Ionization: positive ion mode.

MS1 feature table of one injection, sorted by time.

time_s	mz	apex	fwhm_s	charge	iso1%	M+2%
159	369.980	4.4e1	4	-	-	-
159	227.099	3.4e1	3	-	-	-
159	217.099	2.9e1	2	-	-	-
159	158.000	2.6e1	4	-	-	-
159	132.101	2.4e1	2	-	-	-
159	123.044	2.4e1	5	-	-	-
159	137.027	2.0e1	4	-	-	-
160	261.035	3.7e1	4	-	-	-
160	165.054	5.0e1	5	-	-	-
162	233.146	2.6e1	2	-	-	-
164	505.184	2.8e1	3	-	-	-
164	279.123	5.2e1	3	-	-	-
164	158.006	3.2e1	10	-	-	-
165	158.081	2.3e1	6	-	-	-
165	201.122	1.9e1	4	-	-	-
166	330.980	3.3e1	3	-	-	-
166	254.084	2.5e1	3	-	-	-
166	112.078	1.5e1	3	-	-	-
168	422.133	3.0e1	6	-	-	-
168	141.960	4.2e1	23	-	-	-
169	113.968	5.6e1	29	-	-	-
170	275.011	3.0e1	3	-	-	-
170	220.111	1.6e1	4	-	-	-
170	159.028	6.2e1	3	-	-	-
172	132.105	3.6e1	4	-	-	-
172	189.121	4.7e1	3	-	-	-
174	130.970	4.6e1	33	-	-	-
174	363.153	3.5e1	4	-	-	-
175	213.161	1.6e1	3	-	-	-
176	342.194	5.4e1	3	-	-	-
176	135.102	5.0e1	3	-	-	-
176	476.149	4.2e1	3	-	-	-
177	168.063	2.1e1	3	-	-	-
177	332.205	4.0e1	4	-	-	-
178	359.214	2.4e1	4	-	-	-
178	111.982	1.5e1	6	-	-	-
180	128.955	4.3e1	27	-	-	-
181	146.061	3.4e1	3	-	-	-
182	130.012	1.7e1	9	-	-	-
183	141.961	4.3e1	18	-	-	-
183	700.087	2.8e1	3	-	-	-
183	102.017	1.6e1	5	-	-	-
185	231.166	7.9e1	5	-	-	-
186	128.954	4.3e1	21	-	-	-
190	420.127	1.7e1	3	-	-	-
190	116.074	1.6e1	3	-	-	-
191	223.105	3.3e1	3	-	-	-
192	190.077	2.8e1	4	-	-	-
192	237.079	2.3e1	3	-	-	-
192	192.061	2.0e1	5	-	-	-
193	186.956	2.1e1	5	-	-	-
193	249.066	6.8e1	2	-	-	-
194	411.067	3.1e1	3	-	-	-
194	788.125	2.8e1	3	-	-	-
194	427.037	2.5e1	4	-	-	-
196	102.021	1.5e1	4	-	-	-
197	494.126	5.1e1	4	-	-	-
197	641.086	2.2e1	4	-	-	-
197	495.138	1.8e1	2	-	-	-
199	419.097	4.2e1	3	-	-	-
199	171.062	3.8e1	3	-	-	-
199	111.986	1.5e1	5	-	-	-
199	170.057	1.6e1	3	-	-	-
200	261.131	5.0e1	3	-	-	-
200	265.143	6.1e1	2	-	-	-
200	227.158	2.1e1	3	-	-	-
201	730.114	7.1e1	3	1	49	-
201	209.147	3.0e1	3	-	-	-
201	186.954	3.1e1	9	-	-	-
202	599.118	6.5e1	5	-	-	-
202	581.107	5.6e1	5	-	-	-
203	524.702	5.4e1	3	-	-	-
203	158.003	3.2e1	22	-	-	-
203	114.093	1.7e1	3	-	-	-
204	259.103	3.5e1	3	-	-	-
205	147.047	4.2e1	4	-	-	-
205	113.969	5.6e1	28	-	-	-
206	130.970	5.4e1	22	-	-	-
207	303.137	2.5e1	4	-	-	-
208	787.162	7.6e1	3	-	-	-
208	102.020	2.2e1	3	-	-	-
209	316.207	3.8e1	3	-	-	-
209	128.956	3.5e1	4	-	-	-
209	262.105	2.3e1	3	-	-	-
210	344.158	1.8e1	4	-	-	-
210	613.102	1.8e1	3	-	-	-
211	259.104	2.6e1	6	-	-	-
211	111.019	2.1e1	7	-	-	-
211	339.089	1.9e1	4	-	-	-
212	141.962	4.1e1	18	-	-	-
212	158.007	3.2e1	6	-	-	-
212	458.095	2.8e1	5	-	-	-
213	530.235	1.9e1	6	-	-	-
213	743.142	7.7e1	3	1	37	-
213	342.162	5.5e1	2	-	-	-
213	594.762	4.3e1	3	-	-	-
213	701.168	1.5e1	3	-	-	-
216	694.038	3.6e1	4	-	-	-
216	293.109	3.2e1	3	-	-	-
216	377.168	2.1e1	4	-	-	-
216	1163.195	8.7e1	2	-	-	-
216	607.557	6.7e1	3	1	61	-
216	636.019	1.6e1	2	-	-	-
217	603.085	6.8e1	3	-	-	-
217	634.015	4.6e1	4	-	-	-
217	583.907	2.4e1	5	-	-	-
218	495.257	2.7e1	4	-	-	-
218	619.054	2.5e1	4	-	-	-
218	501.091	3.7e1	4	-	-	-
220	727.142	5.3e1	3	-	-	-
220	444.188	5.6e1	3	-	-	-
221	147.046	5.2e1	4	-	-	-
221	141.963	3.5e1	7	-	-	-
221	158.003	3.2e1	26	-	-	-
222	280.070	3.1e1	3	-	-	-
222	457.082	1.8e1	4	-	-	-
222	773.144	8.3e1	3	1	44	21
222	263.128	2.8e1	4	-	-	-
223	102.017	1.6e1	7	-	-	-
224	128.955	3.6e1	10	-	-	-
224	141.961	3.1e1	5	-	-	-
225	111.023	2.6e1	40	-	-	-
226	130.971	4.4e1	14	-	-	-
226	452.137	6.0e1	3	-	-	-
227	597.111	7.6e1	7	-	-	-
227	723.999	2.4e1	7	-	-	-
227	607.562	6.4e1	6	-	-	-
227	461.087	2.8e1	2	-	-	-
227	1193.181	2.7e1	2	-	-	-
227	545.076	1.8e1	3	-	-	-
227	682.035	1.6e1	4	-	-	-
228	1216.117	6.7e1	3	-	-	-
228	634.010	5.9e1	4	-	-	-
228	1797.196	3.6e1	4	1	42	-
228	1739.244	3.2e1	3	-	-	-
228	604.096	3.1e1	3	-	-	-
228	680.018	5.9e1	6	-	-	-
228	1217.101	5.5e1	5	1	48	-
228	1794.144	3.9e1	4	-	-	-
228	610.077	2.1e1	3	-	-	-
228	423.112	1.5e1	3	-	-	-
229	1184.167	2.9e1	2	-	-	-
229	924.542	2.3e1	5	-	-	-
230	318.024	2.1e1	4	-	-	-
231	407.147	4.6e1	4	-	-	-
231	410.156	3.9e1	2	-	-	-
231	128.951	3.0e1	4	-	-	-
231	635.018	6.9e1	5	-	-	-
231	604.078	2.7e1	4	-	-	-
232	564.095	7.3e1	3	-	-	-
232	1199.133	4.4e1	3	-	-	-
232	1185.153	2.3e1	5	-	-	-
232	629.078	1.7e1	7	-	-	-
232	1726.279	5.9e1	2	-	-	-
232	600.063	4.3e1	3	1	52	-
232	986.219	2.9e1	7	-	-	-
233	1182.111	4.6e1	2	1	111	-
233	341.121	3.2e1	2	-	-	-
233	349.123	3.0e1	4	-	-	-
233	588.100	2.5e1	4	-	-	-
233	593.076	2.2e1	5	-	-	-
234	570.083	2.3e1	5	-	-	-
235	633.091	8.4e1	4	-	-	-
235	209.148	8.0e1	3	-	-	-
235	635.081	5.6e1	3	-	-	-
235	612.503	6.8e1	3	-	-	-
236	545.001	3.0e1	3	-	-	-
236	333.025	2.9e1	4	-	-	-
236	1244.177	2.2e1	2	-	-	-
236	448.071	2.0e1	4	-	-	-
236	662.038	1.7e1	4	-	-	-
236	675.740	1.5e1	3	-	-	-
237	787.147	5.4e1	4	-	-	-
237	349.127	2.9e1	4	-	-	-
238	158.961	6.9e1	11	-	-	-
239	423.133	3.9e1	3	-	-	-
240	113.968	4.4e1	3	-	-	-
240	355.052	3.7e1	4	-	-	-
241	338.047	5.8e1	5	-	-	-
241	130.969	3.8e1	10	-	-	-
241	128.954	3.5e1	10	-	-	-
241	111.024	2.8e1	7	-	-	-
241	765.301	2.1e1	4	-	-	-
241	442.099	4.6e1	2	-	-	-
241	371.192	3.4e1	2	-	-	-
241	263.130	2.1e1	4	-	-	-
241	147.048	1.9e1	4	-	-	-
242	155.072	3.2e1	4	-	-	-
242	644.244	3.1e1	3	-	-	-
242	272.106	7.3e1	3	-	-	-
242	102.015	1.5e1	2	-	-	-
243	784.125	4.1e1	3	-	-	-
243	618.025	6.7e1	3	-	-	-
243	619.033	4.8e1	3	-	-	-
243	330.536	2.9e1	4	-	-	-
244	565.678	8.5e1	2	-	-	-
244	1151.172	7.2e1	3	-	-	-
244	1748.199	5.5e1	3	-	-	-
244	1746.187	5.0e1	4	-	-	-
244	569.378	4.6e1	4	-	-	-
